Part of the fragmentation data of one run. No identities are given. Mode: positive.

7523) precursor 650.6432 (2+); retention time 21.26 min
| m/z | rel. int. |
|---|---|
| 264.2682 | 100 |
| 282.2753 | 18 |
| 252.2684 | 11 |
| 384.4016 | 4 |

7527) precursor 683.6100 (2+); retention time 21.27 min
| m/z | rel. int. |
|---|---|
| 647.6346 | 100 |
| 384.3256 | 88 |
| 382.3862 | 85 |
| 383.3899 | 57 |
| 100.1119 | 54 |
| 381.3834 | 39 |
| 401.3533 | 27 |
| 105.0698 | 26 |
| 365.3601 | 20 |
| 131.0853 | 18 |
| 101.1153 | 15 |
| 117.0697 | 14 |
| 366.3634 | 13 |
| 355.2972 | 11 |
| 117.1384 | 10 |
| 364.3558 | 10 |
| 145.1010 | 6 |
| 367.3015 | 5 |
| 386.3399 | 5 |
| 645.6280 | 4 |
| 81.0698 | 4 |

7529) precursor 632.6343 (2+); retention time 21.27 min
| m/z | rel. int. |
|---|---|
| 264.2682 | 100 |
| 282.2787 | 14 |
| 252.2679 | 11 |

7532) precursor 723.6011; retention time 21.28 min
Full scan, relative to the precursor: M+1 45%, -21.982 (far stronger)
| m/z | rel. int. |
|---|---|
| 723.5991 | 100 |
| 59.0604 | 2 |
| 207.0033 | 2 |
| 138.0085 | 1 |
| 59.0494 | 1 |
| 51.0801 | 1 |

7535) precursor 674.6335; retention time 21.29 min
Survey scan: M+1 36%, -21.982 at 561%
| m/z | rel. int. |
|---|---|
| 674.6313 | 100 |
| 59.0493 | 8 |
| 590.7625 | 4 |
| 105.0698 | 4 |
| 249.1889 | 4 |
| 214.0553 | 3 |
| 401.0583 | 3 |
| 377.7286 | 3 |
| 260.1635 | 3 |
| 344.1971 | 3 |
| 145.1530 | 3 |
| 268.9381 | 3 |
| 62.9336 | 3 |

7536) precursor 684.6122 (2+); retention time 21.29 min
| m/z | rel. int. |
|---|---|
| 385.3290 | 100 |
| 384.3261 | 78 |
| 648.6373 | 57 |
| 105.0697 | 53 |
| 382.3858 | 44 |
| 383.3912 | 42 |
| 100.1121 | 36 |
| 131.0854 | 26 |
| 401.3547 | 24 |
| 386.3397 | 24 |
| 117.0699 | 21 |
| 356.3021 | 20 |
| 402.3550 | 19 |
| 384.3927 | 18 |
| 101.1152 | 16 |
| 381.3842 | 15 |
| 145.1005 | 15 |
| 366.3622 | 11 |
| 106.0731 | 11 |
| 118.0501 | 10 |
| 355.3021 | 9 |
| 365.3609 | 9 |
| 646.6334 | 9 |
| 272.8956 | 8 |
| 364.3578 | 8 |
| 132.0887 | 7 |
| 122.0965 | 7 |
| 95.0852 | 7 |

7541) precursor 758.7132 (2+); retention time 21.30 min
| m/z | rel. int. |
|---|---|
| 414.3721 | 100 |
| 74.0963 | 87 |
| 384.3260 | 65 |
| 105.0699 | 58 |
| 401.3528 | 29 |
| 431.3987 | 22 |
| 386.3414 | 15 |
| 131.0851 | 13 |
| 117.0697 | 13 |
| 122.0964 | 10 |
| 355.2965 | 10 |
| 412.3555 | 8 |
| 58.0653 | 7 |
| 695.6387 | 7 |
| 145.1012 | 7 |
| 429.3838 | 5 |
| 428.7610 | 5 |
| 505.2401 | 4 |
| 93.5626 | 4 |
| 188.9641 | 4 |
| 174.3713 | 4 |
| 115.3829 | 4 |
| 458.6703 | 4 |

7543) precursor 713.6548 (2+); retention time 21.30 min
| m/z | rel. int. |
|---|---|
| 414.3727 | 100 |
| 105.0698 | 64 |
| 384.3255 | 42 |
| 386.3417 | 21 |
| 131.0859 | 13 |
| 431.3990 | 13 |
| 401.3510 | 10 |
| 412.3568 | 9 |
| 117.0697 | 8 |
| 387.3439 | 6 |
| 122.0962 | 6 |
| 145.1010 | 6 |
| 91.9911 | 4 |

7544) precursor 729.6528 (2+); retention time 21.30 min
| m/z | rel. int. |
|---|---|
| 384.3251 | 100 |
| 105.0697 | 62 |
| 412.3557 | 53 |
| 401.3524 | 45 |
| 385.3282 | 33 |
| 386.3408 | 33 |
| 131.0856 | 32 |
| 117.0696 | 26 |
| 429.3835 | 21 |
| 402.3557 | 14 |
| 387.3437 | 12 |
| 122.0962 | 11 |
| 355.2970 | 11 |
| 383.3280 | 10 |
| 145.1008 | 8 |
| 201.1635 | 8 |
| 403.3679 | 7 |
| 384.2756 | 6 |
| 171.1156 | 5 |
| 173.1316 | 5 |
| 335.2682 | 4 |
| 187.1474 | 4 |
| 157.1006 | 4 |
| 215.1800 | 4 |

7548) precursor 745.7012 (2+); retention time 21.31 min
| m/z | rel. int. |
|---|---|
| 384.3255 | 100 |
| 401.3530 | 56 |
| 387.3452 | 46 |
| 105.0697 | 42 |
| 385.3294 | 39 |
| 386.3408 | 39 |
| 402.3538 | 20 |
| 131.0852 | 19 |
| 665.5957 | 18 |
| 355.2983 | 14 |
| 404.3695 | 12 |
| 60.0809 | 11 |
| 117.0698 | 11 |
| 403.3649 | 8 |
| 122.0960 | 8 |
| 668.6084 | 7 |
| 145.1011 | 7 |
| 106.0731 | 7 |
| 384.2760 | 5 |
| 267.5017 | 5 |
| 59.0604 | 4 |
| 367.2993 | 4 |

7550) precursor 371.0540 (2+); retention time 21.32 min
| m/z | rel. int. |
|---|---|
| 195.0360 | 100 |
| 116.9678 | 48 |
| 129.0546 | 17 |
| 111.0439 | 12 |
| 147.0649 | 10 |
| 101.0599 | 9 |
| 268.9494 | 8 |
| 310.9964 | 8 |
| 118.9835 | 4 |
| 285.0098 | 4 |
| 71.0855 | 4 |

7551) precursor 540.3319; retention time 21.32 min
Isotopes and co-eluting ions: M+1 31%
| m/z | rel. int. |
|---|---|
| 239.4911 | 100 |
| 131.7457 | 90 |
| 196.0641 | 88 |
| 376.6883 | 87 |
| 120.7746 | 86 |
| 153.0548 | 85 |
| 93.6338 | 85 |
| 103.6934 | 79 |
| 65.2193 | 71 |

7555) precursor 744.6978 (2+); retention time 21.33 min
| m/z | rel. int. |
|---|---|
| 386.3409 | 100 |
| 384.3259 | 77 |
| 105.0698 | 53 |
| 401.3517 | 36 |
| 403.3675 | 19 |
| 60.0809 | 13 |
| 131.0856 | 12 |
| 59.0605 | 12 |
| 355.2992 | 12 |
| 667.6120 | 10 |
| 117.0697 | 10 |
| 122.0964 | 9 |
| 382.3091 | 8 |
| 145.1011 | 6 |
| 57.0700 | 6 |
| 399.3370 | 5 |
| 105.0003 | 5 |
| 400.3602 | 4 |
| 414.3704 | 4 |
| 83.0854 | 4 |

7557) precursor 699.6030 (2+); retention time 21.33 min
| m/z | rel. int. |
|---|---|
| 384.3262 | 100 |
| 105.0698 | 61 |
| 105.0003 | 39 |
| 401.3525 | 35 |
| 382.3087 | 24 |
| 399.3354 | 20 |
| 417.3454 | 19 |
| 400.3592 | 19 |
| 355.2995 | 18 |
| 117.0700 | 17 |
| 122.0963 | 15 |
| 57.0701 | 15 |
| 131.0850 | 14 |
| 400.3152 | 12 |
| 91.9915 | 11 |
| 85.1009 | 10 |
| 365.2857 | 9 |
| 71.0855 | 8 |
| 681.5895 | 8 |
| 174.6441 | 8 |
| 510.7135 | 7 |
| 465.3589 | 7 |
| 356.1626 | 6 |
| 97.8308 | 6 |
| 83.0855 | 6 |
| 69.0701 | 6 |
| 67.1850 | 6 |
| 50.1730 | 5 |

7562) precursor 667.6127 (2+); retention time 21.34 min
| m/z | rel. int. |
|---|---|
| 386.3412 | 100 |
| 105.0699 | 91 |
| 100.1120 | 63 |
| 649.6507 | 59 |
| 384.3261 | 48 |
| 382.3870 | 39 |
| 383.3925 | 37 |
| 384.4019 | 34 |
| 385.4047 | 19 |
| 381.3850 | 19 |
| 101.1154 | 16 |
| 131.0856 | 14 |
| 367.3738 | 13 |
| 117.1387 | 11 |
| 117.0696 | 11 |
| 122.0962 | 8 |
| 365.3608 | 8 |
| 83.0854 | 6 |
| 145.1003 | 6 |
| 368.3790 | 6 |
| 366.3652 | 6 |
| 483.0468 | 5 |
| 364.3582 | 5 |
| 495.9753 | 5 |
| 355.3017 | 5 |
| 401.3509 | 5 |
| 97.1014 | 4 |
| 484.4535 | 4 |

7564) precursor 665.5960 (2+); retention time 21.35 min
| m/z | rel. int. |
|---|---|
| 381.3835 | 100 |
| 383.3990 | 96 |
| 100.1120 | 93 |
| 647.6444 | 75 |
| 366.3726 | 25 |
| 364.3566 | 24 |
| 117.1385 | 19 |
| 83.0854 | 4 |

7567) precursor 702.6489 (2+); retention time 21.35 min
| m/z | rel. int. |
|---|---|
| 385.3289 | 100 |
| 384.3256 | 85 |
| 402.3554 | 48 |
| 105.0698 | 45 |
| 401.3520 | 37 |
| 131.0854 | 28 |
| 358.3100 | 25 |
| 117.0698 | 23 |
| 356.3019 | 14 |
| 666.5999 | 13 |
| 355.2987 | 12 |
| 145.1009 | 10 |
| 132.0888 | 7 |
| 122.0963 | 6 |
| 106.0730 | 6 |
| 187.1481 | 5 |
| 375.3372 | 5 |
| 159.1167 | 5 |
| 368.3007 | 5 |
| 143.0855 | 4 |
| 367.2993 | 4 |

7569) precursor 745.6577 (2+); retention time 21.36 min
| m/z | rel. int. |
|---|---|
| 384.3253 | 100 |
| 401.3525 | 54 |
| 105.0697 | 48 |
| 387.3449 | 46 |
| 386.3417 | 39 |
| 385.3282 | 31 |
| 355.2996 | 17 |
| 131.0854 | 15 |
| 117.0700 | 15 |
| 402.3558 | 12 |
| 665.5936 | 12 |
| 105.0006 | 11 |
| 60.0810 | 11 |
| 106.0735 | 10 |
| 404.3701 | 8 |
| 122.0961 | 8 |
| 57.0699 | 7 |
| 668.6153 | 7 |
| 403.3672 | 7 |
| 143.0854 | 6 |
| 95.0855 | 5 |
| 145.1015 | 5 |
| 664.5857 | 5 |
| 356.3039 | 5 |
| 315.6143 | 4 |
| 389.2229 | 4 |
| 175.1620 | 4 |

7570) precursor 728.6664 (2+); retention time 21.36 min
| m/z | rel. int. |
|---|---|
| 384.3255 | 100 |
| 401.3527 | 50 |
| 386.3417 | 36 |
| 105.0699 | 34 |
| 131.0855 | 19 |
| 355.2999 | 16 |
| 117.0699 | 14 |
| 403.3689 | 11 |
| 647.6373 | 7 |
| 122.0964 | 7 |
| 382.3853 | 6 |
| 665.5952 | 6 |
| 91.9971 | 5 |
| 145.1010 | 5 |
| 169.5517 | 4 |
| 103.1673 | 4 |

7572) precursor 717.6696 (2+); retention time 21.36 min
| m/z | rel. int. |
|---|---|
| 384.3261 | 100 |
| 105.0698 | 98 |
| 387.3446 | 56 |
| 401.3529 | 39 |
| 385.3288 | 37 |
| 386.3405 | 31 |
| 131.0854 | 28 |
| 417.3471 | 26 |
| 372.3252 | 25 |
| 399.3360 | 20 |
| 117.0697 | 16 |
| 122.0962 | 16 |
| 382.3080 | 15 |
| 400.3195 | 15 |
| 402.3550 | 15 |
| 355.2986 | 12 |
| 359.3128 | 11 |
| 404.3720 | 10 |
| 358.3087 | 9 |
| 145.1012 | 9 |
| 157.1010 | 8 |
| 663.5836 | 8 |
| 95.0854 | 8 |
| 365.2848 | 8 |
| 403.3684 | 8 |
| 388.3499 | 7 |
| 668.6185 | 6 |
| 81.0693 | 6 |

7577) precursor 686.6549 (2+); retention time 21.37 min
| m/z | rel. int. |
|---|---|
| 387.3447 | 100 |
| 386.3415 | 91 |
| 105.0698 | 87 |
| 385.3291 | 49 |
| 384.3258 | 37 |
| 106.0731 | 17 |
| 131.0856 | 16 |
| 402.3560 | 14 |
| 404.3715 | 14 |
| 403.3686 | 14 |
| 117.0697 | 13 |
| 401.3525 | 12 |
| 122.0963 | 12 |
| 355.2979 | 6 |
| 145.1014 | 6 |
| 356.3035 | 6 |
| 132.0890 | 5 |
| 668.6112 | 5 |
| 358.3093 | 5 |
| 368.3017 | 4 |

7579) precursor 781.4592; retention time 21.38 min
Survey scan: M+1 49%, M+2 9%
| m/z | rel. int. |
|---|---|
| 97.0762 | 100 |
| 629.2045 | 46 |
| 59.0492 | 33 |
| 257.0852 | 32 |
| 108.9292 | 31 |
| 99.9005 | 30 |
| 124.9542 | 29 |
| 54.9479 | 28 |
| 66.0945 | 26 |

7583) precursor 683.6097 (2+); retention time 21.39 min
| m/z | rel. int. |
|---|---|
| 384.3257 | 100 |
| 647.6353 | 97 |
| 382.3865 | 91 |
| 100.1120 | 68 |
| 383.3899 | 66 |
| 381.3838 | 43 |
| 401.3529 | 32 |
| 105.0698 | 29 |
| 365.3603 | 25 |
| 131.0853 | 22 |
| 101.1153 | 19 |
| 355.2989 | 18 |
| 117.0697 | 17 |
| 366.3630 | 16 |
| 117.1387 | 11 |
| 364.3560 | 9 |
| 145.1011 | 9 |
| 386.3405 | 6 |
| 83.0854 | 5 |
| 367.3000 | 5 |
| 187.1479 | 4 |
| 645.6287 | 4 |

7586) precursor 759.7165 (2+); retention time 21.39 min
| m/z | rel. int. |
|---|---|
| 59.0606 | 100 |
| 74.0964 | 43 |
| 415.3763 | 29 |
| 105.0698 | 26 |
| 385.3314 | 25 |
| 414.3699 | 25 |
| 384.3261 | 19 |
| 402.3544 | 13 |
| 401.3475 | 8 |
| 386.3414 | 6 |
| 145.1015 | 6 |
| 106.0741 | 6 |
| 302.1171 | 6 |
| 174.3093 | 5 |
| 767.6091 | 5 |
| 337.4538 | 5 |
| 272.5125 | 5 |
| 144.3048 | 5 |
| 92.2340 | 5 |
| 87.9291 | 5 |
| 68.1949 | 4 |
| 66.3720 | 4 |
| 75.7410 | 4 |
| 55.1431 | 4 |
| 53.0341 | 4 |

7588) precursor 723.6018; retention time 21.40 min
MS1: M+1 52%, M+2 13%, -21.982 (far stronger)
| m/z | rel. int. |
|---|---|
| 723.6000 | 100 |
| 59.0606 | 3 |
| 59.0493 | 2 |
| 215.9391 | 2 |
| 118.1061 | 2 |
| 454.3886 | 2 |
| 178.8381 | 1 |
| 590.1053 | 1 |
| 143.0194 | 1 |
| 120.9431 | 1 |

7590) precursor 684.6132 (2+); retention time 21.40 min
| m/z | rel. int. |
|---|---|
| 385.3290 | 100 |
| 384.3255 | 75 |
| 105.0698 | 67 |
| 648.6405 | 51 |
| 383.3889 | 50 |
| 100.1121 | 48 |
| 382.3870 | 42 |
| 402.3540 | 36 |
| 401.3547 | 25 |
| 131.0854 | 25 |
| 117.0698 | 23 |
| 384.3918 | 22 |
| 386.3412 | 18 |
| 355.3017 | 15 |
| 101.1154 | 15 |
| 356.3018 | 15 |
| 381.3831 | 14 |
| 145.1011 | 11 |
| 106.0733 | 10 |
| 368.3032 | 9 |
| 187.1488 | 9 |
| 122.0964 | 8 |
| 366.3625 | 7 |
| 132.0887 | 7 |
| 118.0494 | 7 |
| 551.5247 | 7 |
| 161.7231 | 7 |
| 485.0798 | 7 |

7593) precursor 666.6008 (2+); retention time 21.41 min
| m/z | rel. int. |
|---|---|
| 100.1120 | 100 |
| 648.6476 | 93 |
| 384.4026 | 73 |
| 382.3868 | 66 |
| 381.3836 | 55 |
| 383.3989 | 53 |
| 117.1385 | 26 |
| 365.3604 | 18 |
| 367.3764 | 17 |
| 364.3560 | 14 |
| 366.3719 | 14 |
| 101.1156 | 13 |
| 83.0853 | 7 |

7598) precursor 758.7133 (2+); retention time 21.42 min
| m/z | rel. int. |
|---|---|
| 414.3723 | 100 |
| 74.0964 | 97 |
| 384.3259 | 83 |
| 105.0698 | 55 |
| 401.3520 | 46 |
| 431.4001 | 20 |
| 386.3400 | 17 |
| 131.0854 | 17 |
| 117.0698 | 12 |
| 58.0653 | 11 |
| 695.6411 | 11 |
| 355.3002 | 10 |
| 412.3576 | 9 |
| 122.0963 | 7 |
| 330.2435 | 7 |
| 421.2216 | 7 |
| 130.5249 | 5 |
| 91.9987 | 5 |
| 174.2792 | 5 |
| 84.4327 | 5 |
| 84.0593 | 4 |

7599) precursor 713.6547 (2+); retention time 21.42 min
| m/z | rel. int. |
|---|---|
| 414.3734 | 100 |
| 105.0698 | 91 |
| 384.3265 | 52 |
| 386.3408 | 21 |
| 401.3522 | 15 |
| 117.0698 | 15 |
| 131.0853 | 11 |
| 355.3001 | 11 |
| 431.3980 | 10 |
| 122.0961 | 10 |
| 412.3567 | 9 |
| 145.1012 | 8 |
| 387.3466 | 6 |
| 552.8392 | 5 |
| 695.6335 | 5 |
| 644.0355 | 5 |
| 699.2319 | 5 |
| 121.1342 | 5 |
| 228.4516 | 4 |

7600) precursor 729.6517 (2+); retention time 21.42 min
| m/z | rel. int. |
|---|---|
| 384.3257 | 100 |
| 412.3576 | 67 |
| 105.0698 | 59 |
| 401.3514 | 48 |
| 386.3409 | 43 |
| 131.0855 | 35 |
| 385.3288 | 33 |
| 429.3822 | 30 |
| 117.0698 | 26 |
| 355.2997 | 16 |
| 122.0962 | 12 |
| 402.3554 | 11 |
| 145.1011 | 9 |
| 403.3678 | 8 |
| 387.3466 | 8 |
| 383.3304 | 8 |
| 143.0854 | 7 |
| 395.3312 | 6 |
| 693.6279 | 6 |
| 159.1174 | 6 |
| 187.1480 | 6 |
| 215.1766 | 5 |
| 140.9901 | 5 |
| 96.0323 | 5 |
| 272.7007 | 4 |
| 120.0802 | 4 |
| 140.6370 | 4 |
| 122.6168 | 4 |

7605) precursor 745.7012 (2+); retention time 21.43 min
| m/z | rel. int. |
|---|---|
| 384.3263 | 100 |
| 401.3529 | 57 |
| 105.0698 | 56 |
| 387.3439 | 48 |
| 386.3416 | 42 |
| 385.3300 | 41 |
| 402.3561 | 22 |
| 131.0855 | 19 |
| 117.0697 | 16 |
| 355.2978 | 14 |
| 665.5940 | 12 |
| 404.3711 | 11 |
| 403.3681 | 10 |
| 60.0809 | 10 |
| 668.6147 | 10 |
| 106.0730 | 7 |
| 145.1019 | 6 |
| 367.3030 | 5 |
| 143.0853 | 5 |
| 122.0962 | 5 |
| 105.0002 | 4 |
| 743.6806 | 4 |
| 109.8746 | 4 |

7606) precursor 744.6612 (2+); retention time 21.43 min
| m/z | rel. int. |
|---|---|
| 386.3414 | 100 |
| 384.3258 | 78 |
| 105.0699 | 52 |
| 401.3521 | 38 |
| 403.3688 | 25 |
| 131.0854 | 15 |
| 60.0811 | 13 |
| 667.6121 | 10 |
| 59.0606 | 9 |
| 117.0699 | 8 |
| 355.2982 | 8 |
| 122.0964 | 8 |
| 400.3588 | 7 |
| 382.3085 | 7 |
| 105.0003 | 6 |
| 399.3369 | 6 |

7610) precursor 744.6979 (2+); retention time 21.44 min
| m/z | rel. int. |
|---|---|
| 386.3413 | 100 |
| 384.3256 | 79 |
| 105.0699 | 56 |
| 401.3525 | 34 |
| 403.3684 | 27 |
| 131.0855 | 14 |
| 60.0810 | 13 |
| 117.0695 | 11 |
| 59.0607 | 10 |
| 667.6113 | 9 |
| 122.0966 | 9 |
| 355.2984 | 8 |
| 399.3358 | 7 |
| 400.3574 | 7 |
| 382.3089 | 6 |
| 417.3446 | 6 |
| 105.0004 | 6 |
| 367.2992 | 5 |
| 145.1008 | 5 |
| 663.5808 | 5 |

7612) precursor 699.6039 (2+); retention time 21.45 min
| m/z | rel. int. |
|---|---|
| 384.3254 | 100 |
| 105.0698 | 79 |
| 401.3525 | 48 |
| 382.3102 | 29 |
| 131.0856 | 27 |
| 399.3353 | 26 |
| 117.0699 | 24 |
| 417.3459 | 21 |
| 105.0004 | 19 |
| 400.3590 | 19 |
| 355.2977 | 14 |
| 57.0700 | 14 |
| 122.0963 | 13 |
| 71.0856 | 13 |
| 663.5851 | 12 |
| 95.0853 | 10 |
| 400.3146 | 10 |
| 145.1013 | 9 |
| 143.0860 | 9 |
| 625.0375 | 8 |
| 95.9884 | 7 |
| 121.1023 | 7 |
| 91.0534 | 7 |
| 339.9998 | 7 |
| 177.7623 | 6 |
| 102.0303 | 6 |
| 66.7707 | 6 |
| 85.1007 | 6 |

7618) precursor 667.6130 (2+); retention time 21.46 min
| m/z | rel. int. |
|---|---|
| 386.3409 | 100 |
| 105.0698 | 81 |
| 649.6513 | 60 |
| 100.1120 | 57 |
| 384.3250 | 47 |
| 383.3935 | 41 |
| 382.3860 | 38 |
| 384.4016 | 36 |
| 385.4049 | 29 |
| 131.0854 | 18 |
| 381.3848 | 15 |
| 101.1153 | 15 |
| 367.3736 | 10 |
| 117.1385 | 10 |
| 365.3603 | 9 |
| 117.0698 | 9 |
| 145.1016 | 8 |
| 122.0966 | 8 |
| 355.2990 | 8 |
| 366.3714 | 7 |
| 143.0861 | 7 |
| 368.3769 | 6 |
| 83.0856 | 5 |
| 401.3506 | 5 |
| 403.3688 | 4 |
| 232.1655 | 4 |
| 697.4990 | 4 |

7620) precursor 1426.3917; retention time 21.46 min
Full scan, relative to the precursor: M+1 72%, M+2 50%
| m/z | rel. int. |
|---|---|
| 239.0946 | 100 |
| 299.0616 | 100 |
| 359.0284 | 82 |
| 225.0430 | 72 |
| 167.0554 | 72 |
| 285.0095 | 43 |
| 355.0701 | 39 |
| 149.0446 | 30 |
| 221.0837 | 27 |
| 360.0279 | 25 |
| 300.0615 | 24 |
| 415.0351 | 20 |
| 344.9751 | 18 |
| 356.0690 | 18 |
| 226.0424 | 17 |
| 301.0601 | 15 |
| 418.9941 | 13 |
| 240.0952 | 12 |
| 361.0253 | 12 |
| 281.0509 | 11 |
| 286.0084 | 11 |
| 429.0910 | 11 |
| 989.9026 | 9 |
| 357.0670 | 9 |
| 268.9783 | 9 |
| 168.0547 | 8 |
| 341.0172 | 8 |
| 936.8234 | 7 |

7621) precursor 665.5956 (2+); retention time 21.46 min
| m/z | rel. int. |
|---|---|
| 100.1120 | 100 |
| 383.3990 | 95 |
| 381.3835 | 94 |
| 647.6443 | 54 |
| 364.3568 | 25 |
| 366.3727 | 23 |
| 117.1385 | 21 |
| 83.0855 | 4 |

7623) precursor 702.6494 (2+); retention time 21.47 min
| m/z | rel. int. |
|---|---|
| 385.3289 | 100 |
| 384.3255 | 82 |
| 402.3553 | 47 |
| 401.3521 | 37 |
| 105.0699 | 34 |
| 131.0855 | 22 |
| 358.3098 | 21 |
| 666.6004 | 15 |
| 117.0696 | 15 |
| 356.3013 | 13 |
| 355.2972 | 12 |
| 145.1010 | 9 |
| 132.0886 | 6 |
| 375.3363 | 6 |
| 122.0965 | 6 |
| 368.3013 | 5 |
| 106.0732 | 5 |
| 159.1164 | 5 |

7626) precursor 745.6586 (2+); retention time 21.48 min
| m/z | rel. int. |
|---|---|
| 384.3253 | 100 |
| 401.3528 | 63 |
| 105.0698 | 50 |
| 386.3405 | 45 |
| 385.3288 | 44 |
| 387.3453 | 43 |
| 402.3547 | 24 |
| 665.5956 | 18 |
| 131.0854 | 17 |
| 404.3697 | 15 |
| 60.0809 | 15 |
| 355.3015 | 12 |
| 403.3683 | 11 |
| 668.6083 | 10 |
| 106.0727 | 8 |
| 59.0605 | 7 |
| 117.0693 | 7 |
| 122.0962 | 7 |
| 774.3277 | 6 |
| 418.3548 | 6 |
| 233.2609 | 5 |
| 546.6208 | 5 |
| 165.5016 | 5 |
| 145.1014 | 5 |
| 514.6457 | 5 |
| 95.0855 | 5 |
| 285.9127 | 5 |
| 173.1322 | 4 |

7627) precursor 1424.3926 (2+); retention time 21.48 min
| m/z | rel. int. |
|---|---|
| 299.0612 | 100 |
| 239.0947 | 77 |
| 359.0284 | 71 |
| 225.0422 | 59 |
| 355.0704 | 50 |
| 167.0552 | 48 |
| 285.0093 | 33 |
| 344.9743 | 22 |
| 415.0356 | 19 |
| 221.0845 | 19 |
| 149.0446 | 17 |
| 429.0859 | 11 |
| 418.9939 | 11 |
| 283.0299 | 10 |
| 227.0216 | 10 |
| 281.0510 | 9 |
| 973.2295 | 6 |
| 342.9982 | 6 |
| 660.0208 | 5 |
| 141.9040 | 5 |
| 98.1462 | 5 |
| 111.2913 | 5 |
| 178.3577 | 4 |
| 119.4861 | 4 |
| 108.3156 | 4 |
| 158.2227 | 4 |

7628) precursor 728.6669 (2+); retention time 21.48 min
| m/z | rel. int. |
|---|---|
| 384.3253 | 100 |
| 401.3513 | 44 |
| 105.0700 | 42 |
| 386.3415 | 41 |
| 131.0854 | 19 |
| 355.2983 | 14 |
| 403.3668 | 11 |
| 117.0700 | 11 |
| 665.5958 | 10 |
| 122.0960 | 9 |
| 383.3913 | 7 |
| 647.6338 | 5 |
| 145.1004 | 5 |
| 143.0856 | 5 |
| 640.8323 | 4 |
| 484.8649 | 4 |
| 346.7687 | 4 |

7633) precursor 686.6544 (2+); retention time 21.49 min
| m/z | rel. int. |
|---|---|
| 387.3448 | 100 |
| 386.3414 | 90 |
| 105.0698 | 66 |
| 385.3293 | 55 |
| 384.3261 | 38 |
| 402.3559 | 19 |
| 404.3720 | 16 |
| 403.3672 | 15 |
| 106.0731 | 14 |
| 401.3518 | 13 |
| 131.0854 | 12 |
| 122.0962 | 9 |
| 117.0697 | 8 |
| 356.3015 | 6 |
| 358.3101 | 5 |

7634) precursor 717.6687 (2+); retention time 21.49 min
| m/z | rel. int. |
|---|---|
| 384.3253 | 100 |
| 105.0698 | 96 |
| 401.3528 | 50 |
| 387.3442 | 45 |
| 417.3485 | 35 |
| 372.3261 | 31 |
| 385.3281 | 31 |
| 382.3106 | 30 |
| 386.3407 | 30 |
| 131.0855 | 24 |
| 399.3389 | 22 |
| 122.0964 | 21 |
| 117.0700 | 17 |
| 400.3205 | 17 |
| 404.3723 | 14 |
| 402.3553 | 13 |
| 355.3011 | 13 |
| 145.1014 | 9 |
| 663.5825 | 9 |
| 681.5867 | 8 |
| 106.0731 | 8 |
| 358.3096 | 8 |
| 109.1008 | 8 |
| 359.3164 | 7 |
| 120.0810 | 6 |
| 159.1173 | 6 |
| 143.0852 | 6 |
| 157.1007 | 6 |

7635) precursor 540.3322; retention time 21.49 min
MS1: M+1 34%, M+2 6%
| m/z | rel. int. |
|---|---|
| 103.1121 | 100 |
| 507.7538 | 91 |
| 417.0504 | 91 |
| 144.1043 | 83 |
| 121.0279 | 78 |
| 59.0490 | 70 |
| 56.9168 | 64 |

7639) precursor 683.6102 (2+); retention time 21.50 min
| m/z | rel. int. |
|---|---|
| 647.6351 | 100 |
| 384.3254 | 99 |
| 382.3866 | 95 |
| 100.1120 | 71 |
| 383.3897 | 64 |
| 381.3834 | 44 |
| 105.0697 | 32 |
| 401.3520 | 28 |
| 131.0854 | 19 |
| 365.3599 | 19 |
| 101.1153 | 19 |
| 117.0698 | 18 |
| 117.1385 | 18 |
| 355.2990 | 16 |
| 366.3635 | 13 |
| 364.3570 | 11 |
| 145.1011 | 9 |
| 95.0853 | 7 |
| 367.2975 | 7 |
| 118.1420 | 6 |
| 143.0852 | 6 |
| 201.1635 | 5 |
| 665.5977 | 5 |
| 122.0962 | 5 |
| 159.1167 | 5 |
| 83.0855 | 5 |
| 173.1322 | 4 |

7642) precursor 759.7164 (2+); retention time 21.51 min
| m/z | rel. int. |
|---|---|
| 59.0605 | 100 |
| 74.0963 | 41 |
| 415.3766 | 26 |
| 385.3291 | 26 |
| 105.0696 | 26 |
| 414.3719 | 22 |
| 384.3247 | 17 |
| 402.3553 | 12 |
| 131.0857 | 11 |
| 401.3528 | 11 |
| 696.6417 | 10 |
| 432.4023 | 6 |
| 114.1481 | 5 |
| 145.3297 | 5 |
| 143.6949 | 5 |
| 191.5345 | 4 |

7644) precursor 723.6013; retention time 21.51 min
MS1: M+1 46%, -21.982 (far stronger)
| m/z | rel. int. |
|---|---|
| 723.6004 | 100 |
| 59.0491 | 3 |
| 59.0606 | 2 |
| 485.7483 | 2 |
| 370.6597 | 2 |
| 183.0680 | 2 |
| 273.0207 | 2 |
| 271.2791 | 2 |

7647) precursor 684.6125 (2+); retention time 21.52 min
| m/z | rel. int. |
|---|---|
| 385.3295 | 100 |
| 384.3262 | 77 |
| 648.6375 | 63 |
| 105.0698 | 55 |
| 382.3875 | 48 |
| 383.3915 | 45 |
| 100.1119 | 37 |
| 402.3567 | 30 |
| 131.0855 | 27 |
| 401.3531 | 26 |
| 117.0697 | 23 |
| 381.3838 | 21 |
| 356.3026 | 20 |
| 384.3914 | 19 |
| 101.1153 | 17 |
| 386.3399 | 14 |
| 145.1014 | 14 |
| 365.3592 | 12 |
| 355.2983 | 11 |
| 132.0889 | 10 |
| 366.3643 | 10 |
| 122.0963 | 8 |
| 387.3420 | 8 |
| 343.0683 | 7 |
| 118.0496 | 7 |
| 496.0097 | 7 |
| 155.0852 | 7 |
| 666.5988 | 7 |

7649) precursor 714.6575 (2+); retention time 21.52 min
| m/z | rel. int. |
|---|---|
| 386.3412 | 100 |
| 105.0698 | 50 |
| 403.3677 | 17 |
| 415.3757 | 9 |
| 414.3723 | 7 |
| 122.0966 | 7 |
| 384.3246 | 6 |
| 385.3305 | 5 |

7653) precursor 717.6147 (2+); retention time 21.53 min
| m/z | rel. int. |
|---|---|
| 384.3258 | 100 |
| 105.0698 | 97 |
| 387.3439 | 42 |
| 385.3286 | 36 |
| 401.3525 | 34 |
| 386.3410 | 30 |
| 131.0849 | 24 |
| 417.3483 | 21 |
| 372.3260 | 21 |
| 382.3102 | 19 |
| 122.0964 | 17 |
| 399.3364 | 15 |
| 117.0698 | 15 |
| 400.3208 | 13 |
| 145.1010 | 11 |
| 404.3698 | 11 |
| 355.2987 | 11 |
| 663.5751 | 10 |
| 358.3102 | 10 |
| 106.0734 | 9 |
| 403.3667 | 8 |
| 95.0853 | 7 |
| 143.0859 | 7 |
| 402.3554 | 7 |
| 668.6119 | 6 |
| 91.9978 | 6 |
| 159.1164 | 5 |
| 81.0698 | 5 |

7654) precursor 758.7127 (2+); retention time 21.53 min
| m/z | rel. int. |
|---|---|
| 74.0964 | 100 |
| 414.3725 | 91 |
| 384.3263 | 85 |
| 105.0697 | 52 |
| 401.3512 | 32 |
| 431.4004 | 23 |
| 386.3404 | 16 |
| 131.0853 | 15 |
| 117.0700 | 10 |
| 355.2992 | 10 |
| 58.0654 | 8 |
| 122.0963 | 8 |
| 403.3695 | 6 |
| 367.3029 | 5 |
| 179.1759 | 5 |
| 219.4354 | 5 |
| 225.5020 | 5 |
| 57.7982 | 5 |
| 272.2482 | 5 |
| 238.0695 | 5 |
| 195.5780 | 4 |
| 55.4218 | 4 |
| 91.5824 | 4 |

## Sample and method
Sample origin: Homo sapiens
MS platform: Thermo Q Exactive Orbitrap
Method: reversed phase C30, positive mode
Genotype: wild type
Time: 24 hours
Strain: A549
Material: lung cancer cells
Treatment: 13C3 serine tracer
Dataset: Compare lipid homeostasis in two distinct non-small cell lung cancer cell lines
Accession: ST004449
